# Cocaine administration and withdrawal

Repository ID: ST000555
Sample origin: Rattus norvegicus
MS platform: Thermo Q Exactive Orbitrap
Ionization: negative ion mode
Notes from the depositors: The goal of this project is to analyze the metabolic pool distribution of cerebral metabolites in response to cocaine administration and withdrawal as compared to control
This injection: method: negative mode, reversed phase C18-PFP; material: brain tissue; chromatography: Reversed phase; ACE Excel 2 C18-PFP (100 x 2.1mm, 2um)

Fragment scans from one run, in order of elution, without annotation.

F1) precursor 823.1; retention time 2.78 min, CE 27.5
major: 400.1, 422.2, 789.3, 806.3 | moderate: 383.2, 405.1, 791.1, 804.5, 805.5 | minor: 692.2, 778.3, 782.1, 791.9, 800.1, 800.8, 803.8, 813.1

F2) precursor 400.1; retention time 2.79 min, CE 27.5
major: 192.0, 207.1, 383.1 | moderate: 190.1 | minor: 146.1, 150.1

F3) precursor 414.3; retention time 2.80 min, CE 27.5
major: 338.2, 355.1 | moderate: 339.2, 341.1, 353.2, 356.2, 396.4, 397.1 | minor: 190.1, 281.6, 282.2, 294.0, 326.3, 337.3, 369.1, 370.2, 371.1, 379.1, 383.9, 395.6, 398.1

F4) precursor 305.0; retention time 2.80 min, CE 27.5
major: 261.0 | moderate: 165.0, 180.1, 218.0, 262.1 | minor: 181.0, 227.1, 287.1, 288.1

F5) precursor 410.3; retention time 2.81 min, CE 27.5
major: 263.2, 281.2, 392.3 | moderate: 128.0, 219.2, 264.2, 282.3, 366.2, 393.3 | minor: 128.9, 146.0, 187.1, 220.3, 260.1, 261.3, 307.1, 332.4, 335.3, 348.2, 349.1, 365.4, 367.0

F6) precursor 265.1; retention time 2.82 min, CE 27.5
major: 193.0, 223.1, 237.0 | moderate: 149.8, 152.0, 159.9, 161.0, 171.9, 173.1, 178.1, 179.0, 189.1, 191.0, 193.9, 206.1, 223.9, 231.0, 235.0, 238.1, 247.1, 250.0, 265.1

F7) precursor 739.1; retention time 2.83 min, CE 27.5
major: 708.2, 721.1, 729.9 | moderate: 637.1, 645.9, 698.9, 699.5, 709.0, 710.3, 717.1, 721.9, 730.5 | minor: 514.3, 515.3, 563.3, 606.1, 615.1, 646.5, 665.6, 666.4, 674.7, 711.4

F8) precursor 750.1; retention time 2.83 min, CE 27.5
major: 719.1, 728.1, 728.8, 740.8 | moderate: 626.1, 635.1, 656.9, 666.5, 685.6, 688.3, 710.3, 720.0, 731.5, 732.5, 741.5 | minor: 585.3, 620.4, 635.9, 647.8, 667.4, 689.4, 711.1

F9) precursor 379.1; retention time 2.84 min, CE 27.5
major: 217.1 | minor: 218.1, 334.2, 335.1, 336.0, 361.2

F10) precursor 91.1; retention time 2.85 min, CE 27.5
major: 90.9 | moderate: 70.9 | minor: 59.0, 88.9

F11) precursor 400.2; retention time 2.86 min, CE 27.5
major: 192.0, 207.0, 383.0 | moderate: 190.0, 194.1, 195.1, 384.1 | minor: 193.1, 217.1, 239.0, 284.2, 300.2, 325.8, 339.2, 340.0, 353.7, 355.3, 356.0, 356.8, 366.3, 381.2, 400.2

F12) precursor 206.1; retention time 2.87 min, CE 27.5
major: 161.9 | minor: 166.9

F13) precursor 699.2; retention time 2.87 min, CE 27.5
major: 340.9, 383.1, 442.8 | moderate: 220.9, 255.1, 280.8, 398.2, 442.1, 651.9, 654.2, 680.1, 681.2, 689.9 | minor: 262.9, 283.2, 454.3, 476.3, 603.1, 655.2, 667.9, 677.6, 684.7

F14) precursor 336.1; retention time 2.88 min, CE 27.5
major: 256.0 | moderate: 257.0

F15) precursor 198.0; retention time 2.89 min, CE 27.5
major: 180.9 | minor: 72.0, 198.0

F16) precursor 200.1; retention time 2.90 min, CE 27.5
major: 183.1 | moderate: 182.1 | minor: 72.0, 181.1, 183.9

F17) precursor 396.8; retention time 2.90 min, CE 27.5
major: 198.0 | minor: 181.0

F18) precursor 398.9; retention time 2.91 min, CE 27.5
major: 197.9, 199.0 | moderate: 200.0 | minor: 181.0, 182.1

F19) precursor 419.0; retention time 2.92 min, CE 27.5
major: 198.0 | moderate: 180.9 | minor: 199.0, 401.1

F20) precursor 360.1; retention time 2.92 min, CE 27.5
major: 270.0, 312.0 | moderate: 198.0, 300.1 | minor: 240.1, 282.1, 342.0

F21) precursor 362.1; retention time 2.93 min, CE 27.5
major: 271.1, 272.0, 313.3, 314.1 | moderate: 199.0, 200.1, 270.0, 302.1 | minor: 198.0, 242.2, 284.1, 301.0, 312.4, 343.1, 344.0

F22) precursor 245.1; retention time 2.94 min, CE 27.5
major: 201.2

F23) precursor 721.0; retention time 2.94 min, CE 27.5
major: 360.0 | moderate: 270.0, 312.1 | minor: 240.0, 294.1

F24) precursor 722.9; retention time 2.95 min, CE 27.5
major: 360.0, 361.1 | moderate: 269.9, 271.0, 312.1 | minor: 240.1, 294.1, 313.1, 342.0, 362.1

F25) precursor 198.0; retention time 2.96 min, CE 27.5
major: 180.9 | moderate: 182.0 | minor: 72.0, 154.0, 165.0, 198.0

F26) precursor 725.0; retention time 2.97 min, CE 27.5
major: 360.0, 361.1, 362.0, 363.1 | moderate: 269.9, 271.0, 272.0, 272.9, 312.0, 313.0, 314.2, 665.4 | minor: 284.1, 294.1, 296.2, 302.1, 315.2, 326.1, 344.2, 632.8, 635.3, 682.1

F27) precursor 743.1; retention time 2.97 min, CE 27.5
major: 581.0, 653.1 | moderate: 270.0, 292.1, 360.1, 491.1, 563.1, 582.1, 654.2 | minor: 312.2, 351.9, 419.1, 492.2, 623.0, 635.1, 695.2, 724.6, 725.3

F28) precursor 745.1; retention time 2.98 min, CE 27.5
major: 654.1, 655.2 | moderate: 383.9, 486.0, 493.1, 565.2, 581.3, 582.2, 583.2, 653.3 | minor: 270.1, 291.9, 294.1, 360.2, 362.1, 420.2, 456.0, 546.0, 564.1, 611.4, 633.2, 634.0

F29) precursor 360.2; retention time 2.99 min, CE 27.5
major: 269.9, 312.1 | moderate: 198.0, 324.1, 342.0 | minor: 240.0, 282.0, 300.1

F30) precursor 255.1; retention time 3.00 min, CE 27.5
major: 240.0 | moderate: 211.2, 212.0, 241.1, 255.1 | minor: 213.1

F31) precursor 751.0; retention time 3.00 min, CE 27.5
major: 255.1, 375.1 | minor: 212.0, 631.0

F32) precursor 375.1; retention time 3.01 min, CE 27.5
major: 255.0 | minor: 241.1, 257.2

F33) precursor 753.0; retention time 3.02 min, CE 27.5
major: 255.1, 375.1, 376.1 | moderate: 256.1 | minor: 241.0, 631.0, 632.2

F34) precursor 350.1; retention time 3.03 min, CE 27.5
major: 306.1 | minor: 332.0

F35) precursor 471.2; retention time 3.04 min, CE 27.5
major: 309.2 | moderate: 233.1, 277.2 | minor: 218.1, 225.9, 265.2, 269.1, 279.0, 310.2, 333.3, 340.2, 351.0, 372.0, 390.2, 426.1, 427.2, 452.1, 453.1, 454.1

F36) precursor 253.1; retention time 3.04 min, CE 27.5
major: 131.0, 209.1 | moderate: 73.9, 112.9, 178.1, 235.1 | minor: 87.0, 88.9, 121.0, 132.2, 147.1, 179.1, 195.1, 210.2, 222.2, 238.5, 253.3

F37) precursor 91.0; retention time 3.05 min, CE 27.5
major: 91.0 | moderate: 59.0, 70.9 | minor: 88.9

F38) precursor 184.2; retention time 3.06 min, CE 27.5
major: 88.9, 139.1, 141.0, 165.0 | moderate: 56.9, 58.9, 97.0, 100.9, 109.1, 110.9, 123.1, 125.0, 137.0, 140.0, 142.2, 153.1, 155.1, 163.8, 166.2, 167.0 | minor: 85.1, 168.0

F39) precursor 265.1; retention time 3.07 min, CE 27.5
major: 194.0 | moderate: 195.0, 205.9 | minor: 152.0, 193.1, 207.0, 223.0, 231.1, 237.0, 265.0

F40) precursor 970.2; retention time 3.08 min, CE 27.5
major: 952.2, 953.1 | moderate: 349.2, 737.1, 737.9, 746.0, 777.1, 785.9, 786.5 | minor: 672.3, 673.6, 746.8, 777.9, 795.3, 802.5, 916.9, 917.6, 944.1, 961.1

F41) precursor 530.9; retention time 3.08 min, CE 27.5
major: 265.1

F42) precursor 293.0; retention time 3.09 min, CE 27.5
major: 249.1 | moderate: 250.0

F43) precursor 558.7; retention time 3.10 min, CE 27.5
major: 293.1 | minor: 249.0, 428.2, 488.1, 515.1, 540.2, 541.3

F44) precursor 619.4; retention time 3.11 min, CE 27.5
major: 226.1, 575.4 | moderate: 208.1, 211.1, 340.1, 365.2, 409.2, 448.3, 454.9, 470.3, 504.6, 505.3, 576.4, 601.2, 602.2, 604.8 | minor: 265.2, 300.3, 357.3, 358.4, 449.4, 453.9

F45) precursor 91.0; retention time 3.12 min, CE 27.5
major: 90.9 | moderate: 58.9, 70.9 | minor: 88.8

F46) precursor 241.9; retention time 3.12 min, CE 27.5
major: 224.9

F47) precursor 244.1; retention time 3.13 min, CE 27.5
major: 226.9 | moderate: 226.1 | minor: 228.0

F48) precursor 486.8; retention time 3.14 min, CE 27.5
major: 242.0, 243.9 | moderate: 225.0, 226.9, 243.1

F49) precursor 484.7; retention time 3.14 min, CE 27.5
major: 241.9 | minor: 225.0

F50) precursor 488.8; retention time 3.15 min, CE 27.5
major: 242.0, 243.0, 243.9, 245.0 | moderate: 227.0, 408.2 | minor: 224.9, 226.0, 368.2, 409.2

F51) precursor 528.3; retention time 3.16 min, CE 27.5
major: 366.2 | moderate: 300.1, 334.1, 335.2, 367.2, 509.0, 510.1 | minor: 243.3, 244.0, 275.1, 282.2, 301.2, 302.2, 348.2, 358.3, 390.1, 408.0, 453.2, 484.2, 493.3, 496.3, 510.9

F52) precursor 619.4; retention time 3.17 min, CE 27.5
major: 575.5, 576.4 | moderate: 208.2, 211.0, 226.1, 264.3, 310.3, 375.1, 376.1, 409.2, 600.9 | minor: 209.1, 212.2, 227.1, 356.0, 365.5, 374.0, 410.3, 456.1, 504.5, 508.5, 602.3

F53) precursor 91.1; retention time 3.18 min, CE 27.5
major: 91.0 | moderate: 59.0, 70.9 | minor: 89.0

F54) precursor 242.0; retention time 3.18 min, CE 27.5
major: 224.9 | moderate: 226.0 | minor: 196.9, 198.1, 223.0

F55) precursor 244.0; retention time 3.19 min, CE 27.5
major: 226.9 | moderate: 225.2, 226.0, 227.9 | minor: 181.2, 199.0, 200.1

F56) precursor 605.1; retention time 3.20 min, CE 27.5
major: 414.3 | moderate: 412.2, 588.1 | minor: 352.8, 367.9, 380.2, 397.2, 484.1, 543.2, 585.8, 586.8

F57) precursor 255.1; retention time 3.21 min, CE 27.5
major: 211.1, 212.1, 235.9, 236.9, 240.1, 255.2 | moderate: 157.1, 165.0, 166.9, 175.2, 183.0, 193.2, 195.4, 210.0, 213.0, 222.9, 225.0, 226.3, 227.1, 237.9, 239.3, 245.7

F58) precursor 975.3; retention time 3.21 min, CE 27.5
major: 952.5, 953.3 | moderate: 886.2, 930.7, 931.6, 937.8, 943.5, 944.2, 945.0, 951.6, 956.3, 957.1, 959.4, 960.3, 965.4 | minor: 863.4, 885.4, 908.5, 915.2, 921.9, 938.6, 950.6

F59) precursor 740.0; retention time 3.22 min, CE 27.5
major: 629.1 | minor: 473.4, 579.1, 627.6, 641.4, 642.8, 643.6, 678.1, 678.9, 695.0, 716.6, 718.8, 720.7, 721.6, 722.5

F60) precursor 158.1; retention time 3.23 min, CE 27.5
major: 158.0 | minor: 111.1, 112.1, 113.1, 127.0, 139.0

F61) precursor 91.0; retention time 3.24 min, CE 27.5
major: 91.0 | moderate: 59.0, 70.9 | minor: 88.9

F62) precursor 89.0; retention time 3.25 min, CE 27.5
major: 89.0

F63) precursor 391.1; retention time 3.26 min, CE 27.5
major: 301.1 | moderate: 271.2, 331.3, 373.2 | minor: 229.2, 261.1, 269.1, 286.9, 294.0, 297.3, 313.2, 328.1, 329.3, 346.1, 355.2, 372.3, 376.1
